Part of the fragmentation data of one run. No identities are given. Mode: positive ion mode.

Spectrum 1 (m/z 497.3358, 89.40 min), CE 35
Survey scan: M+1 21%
479.399, 100%; 185.101, 32%.

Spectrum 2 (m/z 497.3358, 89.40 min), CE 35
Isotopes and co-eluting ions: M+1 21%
480.508, 61%; 479.467, 100%; 185.995, 3%; 184.996, 45%.

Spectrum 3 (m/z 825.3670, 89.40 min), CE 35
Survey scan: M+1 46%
693.296, 67%; 675.254, 4%; 313.265, 4%; 271.077, 100%.

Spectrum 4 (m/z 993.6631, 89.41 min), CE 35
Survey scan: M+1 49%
601.484, 7%; 511.496, 6%; 497.374, 100%; 479.535, 37%; 478.774, 4%.

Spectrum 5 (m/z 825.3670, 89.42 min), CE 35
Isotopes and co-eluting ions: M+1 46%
694.315, 9%; 693.261, 60%; 675.377, 5%; 313.079, 3%; 272.175, 4%; 271.077, 100%.

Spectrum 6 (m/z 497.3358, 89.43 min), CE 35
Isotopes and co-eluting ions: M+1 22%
479.371, 100%; 185.109, 30%.

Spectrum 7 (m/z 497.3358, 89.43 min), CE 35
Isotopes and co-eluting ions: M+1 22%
480.444, 37%; 479.409, 100%; 186.095, 3%; 185.032, 37%.

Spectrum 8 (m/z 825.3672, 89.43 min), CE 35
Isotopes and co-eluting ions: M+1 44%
693.379, 66%; 675.338, 4%; 403.222, 3%; 369.389, 2%; 313.190, 2%; 271.098, 100%.

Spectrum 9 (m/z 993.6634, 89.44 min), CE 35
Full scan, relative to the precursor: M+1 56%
601.442, 6%; 600.797, 3%; 511.469, 6%; 497.403, 100%; 496.699, 11%; 479.459, 39%; 478.727, 5%.

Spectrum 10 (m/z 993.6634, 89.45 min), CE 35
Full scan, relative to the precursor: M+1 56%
601.315, 9%; 511.406, 7%; 498.489, 17%; 497.419, 100%; 480.430, 9%; 479.431, 37%.

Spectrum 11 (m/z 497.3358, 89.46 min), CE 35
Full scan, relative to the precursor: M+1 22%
479.381, 100%; 185.018, 34%.

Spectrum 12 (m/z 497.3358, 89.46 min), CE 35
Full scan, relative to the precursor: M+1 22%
480.493, 54%; 479.445, 100%; 186.030, 4%; 185.040, 47%.

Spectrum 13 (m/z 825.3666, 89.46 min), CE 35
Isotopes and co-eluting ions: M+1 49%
693.349, 61%; 675.432, 5%; 403.203, 3%; 379.159, 3%; 313.113, 2%; 271.088, 100%.

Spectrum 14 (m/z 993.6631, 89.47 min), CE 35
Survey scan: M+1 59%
601.442, 8%; 511.524, 8%; 497.504, 100%; 496.405, 7%; 479.580, 39%; 478.961, 7%; 419.455, 2%.

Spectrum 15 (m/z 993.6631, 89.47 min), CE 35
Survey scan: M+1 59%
601.320, 9%; 511.405, 6%; 498.439, 15%; 497.360, 100%; 480.443, 9%; 479.367, 39%.

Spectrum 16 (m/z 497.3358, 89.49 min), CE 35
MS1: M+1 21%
479.384, 100%; 185.045, 31%.

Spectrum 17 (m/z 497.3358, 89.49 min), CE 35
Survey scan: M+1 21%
480.465, 41%; 479.466, 100%; 186.119, 3%; 185.023, 40%.

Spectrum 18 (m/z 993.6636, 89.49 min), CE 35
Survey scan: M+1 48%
601.527, 5%; 600.794, 3%; 511.398, 6%; 497.346, 100%; 479.578, 29%; 478.930, 7%.

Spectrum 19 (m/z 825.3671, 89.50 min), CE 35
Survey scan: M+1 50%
693.391, 62%; 675.428, 5%; 403.213, 3%; 313.140, 2%; 271.074, 100%.

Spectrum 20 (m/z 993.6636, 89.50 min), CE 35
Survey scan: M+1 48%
601.262, 6%; 511.492, 6%; 498.382, 18%; 497.398, 100%; 479.483, 35%.

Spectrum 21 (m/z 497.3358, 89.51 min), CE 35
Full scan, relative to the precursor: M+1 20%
479.467, 100%; 185.044, 34%.

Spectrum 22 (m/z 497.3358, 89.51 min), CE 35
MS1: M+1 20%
480.502, 40%; 479.441, 100%; 186.113, 3%; 185.019, 40%.

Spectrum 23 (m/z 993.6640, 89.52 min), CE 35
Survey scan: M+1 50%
601.239, 9%; 511.502, 6%; 497.342, 100%; 479.334, 42%.

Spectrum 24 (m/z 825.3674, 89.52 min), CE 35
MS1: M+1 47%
693.300, 68%; 675.402, 6%; 313.152, 3%; 271.082, 100%.

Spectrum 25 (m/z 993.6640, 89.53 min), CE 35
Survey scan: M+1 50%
602.496, 2%; 601.365, 7%; 511.511, 7%; 498.488, 14%; 497.420, 100%; 480.514, 7%; 479.396, 41%.

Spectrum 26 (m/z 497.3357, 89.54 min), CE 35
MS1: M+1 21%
479.392, 100%; 185.086, 30%.

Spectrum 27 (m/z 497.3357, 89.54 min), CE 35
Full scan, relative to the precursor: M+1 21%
480.423, 41%; 479.417, 100%; 186.103, 3%; 185.014, 41%.

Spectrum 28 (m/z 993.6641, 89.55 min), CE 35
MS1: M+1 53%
933.481, 2%; 601.289, 7%; 511.410, 7%; 497.371, 100%; 479.519, 35%; 478.542, 4%.

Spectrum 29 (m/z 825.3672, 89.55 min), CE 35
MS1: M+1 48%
693.271, 60%; 675.448, 7%; 513.548, 3%; 403.213, 2%; 313.116, 3%; 271.085, 100%.

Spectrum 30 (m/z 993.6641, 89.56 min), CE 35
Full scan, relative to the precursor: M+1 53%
601.519, 6%; 511.305, 7%; 498.379, 17%; 497.389, 100%; 480.559, 7%; 479.432, 41%.

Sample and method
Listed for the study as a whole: Petroselinum crispum, blank sample
Acquired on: LTQ-FT (Thermo Fisher Scientific)
This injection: organism: Petroselinum crispum; tissue: shoot; cultivar: Paramount
Dataset: LC-MS analysis of parsley
